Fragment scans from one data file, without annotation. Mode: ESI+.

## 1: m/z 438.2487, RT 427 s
very strong (over 60%): 397.1619. medium (5 to 25%): 438.2491.

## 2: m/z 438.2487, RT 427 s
very strong (over 60%): 438.2479. strong (25 to 60%): 397.1612. medium (5 to 25%): 92.0254.

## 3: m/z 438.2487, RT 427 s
very strong (over 60%): 438.2473.

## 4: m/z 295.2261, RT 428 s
very strong (over 60%): 295.2269.

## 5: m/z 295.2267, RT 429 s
very strong (over 60%): 277.2156.

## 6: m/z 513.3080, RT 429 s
very strong (over 60%): 240.9879,301.9581,375.1808,414.2281. strong (25 to 60%): 199.9882,204.0005,219.9729,223.9440,236.9756,264.9706,415.2315. medium (5 to 25%): 167.0131,191.9779,195.9490,219.0105,227.9831,245.0272,256.9602,273.9630,275.2011,282.0146,301.2168,317.1753,319.0021,333.1705,347.1859,349.1656,361.1288,363.1811,376.1845,397.1627,415.1732,420.2386,438.2492,453.1951,492.2424.

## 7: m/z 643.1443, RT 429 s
very strong (over 60%): 366.1620,513.3059. strong (25 to 60%): 643.1444. medium (5 to 25%): 367.1640,514.3093. weak (up to 5%): 515.3124.

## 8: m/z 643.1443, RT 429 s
very strong (over 60%): 643.1443. strong (25 to 60%): 417.0942. medium (5 to 25%): 135.0436,415.1168,583.1183.

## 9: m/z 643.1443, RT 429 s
very strong (over 60%): 643.1452. strong (25 to 60%): 92.0261,417.0954. medium (5 to 25%): 415.1180.

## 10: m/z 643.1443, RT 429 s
very strong (over 60%): 643.1456. strong (25 to 60%): 417.0971.

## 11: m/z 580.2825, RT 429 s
very strong (over 60%): 580.2825. medium (5 to 25%): 205.0706,367.1237. weak (up to 5%): 368.1270.

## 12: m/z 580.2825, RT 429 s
very strong (over 60%): 321.0491,580.2809. strong (25 to 60%): 95.0857,109.1012,303.0389,363.0601,495.0996. medium (5 to 25%): 279.0387.

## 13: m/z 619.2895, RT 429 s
very strong (over 60%): 580.2825,619.2895. strong (25 to 60%): 588.2688. medium (5 to 25%): 581.2855,589.2708. weak (up to 5%): 583.2806,590.2668.

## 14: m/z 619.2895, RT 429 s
very strong (over 60%): 321.0500,580.2853,580.7850.

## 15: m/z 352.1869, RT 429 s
very strong (over 60%): 333.6938,352.1869. strong (25 to 60%): 331.6733,341.6803,350.1671. medium (5 to 25%): 332.1747,334.6977,342.6807.

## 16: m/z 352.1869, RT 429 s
very strong (over 60%): 320.1666,329.1711. strong (25 to 60%): 79.0218,232.1483,273.9262,320.6677,331.6731. medium (5 to 25%): 56.9656,92.0250,152.9896,223.1431,241.1543,291.9367,311.1605,329.6732.

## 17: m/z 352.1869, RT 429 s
very strong (over 60%): 320.1651,329.1703. strong (25 to 60%): 273.9255,320.6662. medium (5 to 25%): 56.9655,79.0215,223.1420,232.1479,241.1528,291.9359,311.1603,329.6722,331.6732.

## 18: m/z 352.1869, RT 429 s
very strong (over 60%): 320.1656. strong (25 to 60%): 79.0218,273.9262,320.6661,329.1709. medium (5 to 25%): 56.9655,152.9895,223.1433,232.1478,246.9391,291.9359,311.1624,323.9460,329.6730,331.6735.

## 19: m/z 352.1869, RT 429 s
very strong (over 60%): 320.1660. strong (25 to 60%): 79.0218,92.0273,273.9260,291.9370,311.1599,320.6678,329.1719,329.6728. medium (5 to 25%): 56.9655,232.1466,246.9394,331.6722.

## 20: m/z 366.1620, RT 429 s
very strong (over 60%): 366.1620. strong (25 to 60%): 351.2529. medium (5 to 25%): 352.2563.

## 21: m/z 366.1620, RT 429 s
very strong (over 60%): 357.1557. strong (25 to 60%): 92.0303.

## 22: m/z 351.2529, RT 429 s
very strong (over 60%): 351.2529.

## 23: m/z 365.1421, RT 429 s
very strong (over 60%): 365.1422.

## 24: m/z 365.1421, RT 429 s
very strong (over 60%): 284.1178. strong (25 to 60%): 92.0258,93.0701,277.2165.

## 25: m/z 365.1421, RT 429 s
very strong (over 60%): 284.1180. strong (25 to 60%): 92.0298,93.0702,277.2161.

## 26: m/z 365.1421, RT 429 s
very strong (over 60%): 284.1156. strong (25 to 60%): 93.0700,121.1009,277.2149.

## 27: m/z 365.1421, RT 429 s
very strong (over 60%): 107.0852,284.0669,284.1176.

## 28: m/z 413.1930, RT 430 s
very strong (over 60%): 413.1933.

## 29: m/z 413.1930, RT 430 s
very strong (over 60%): 413.1931. medium (5 to 25%): 92.0262,311.1242.

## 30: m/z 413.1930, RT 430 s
very strong (over 60%): 413.1937.
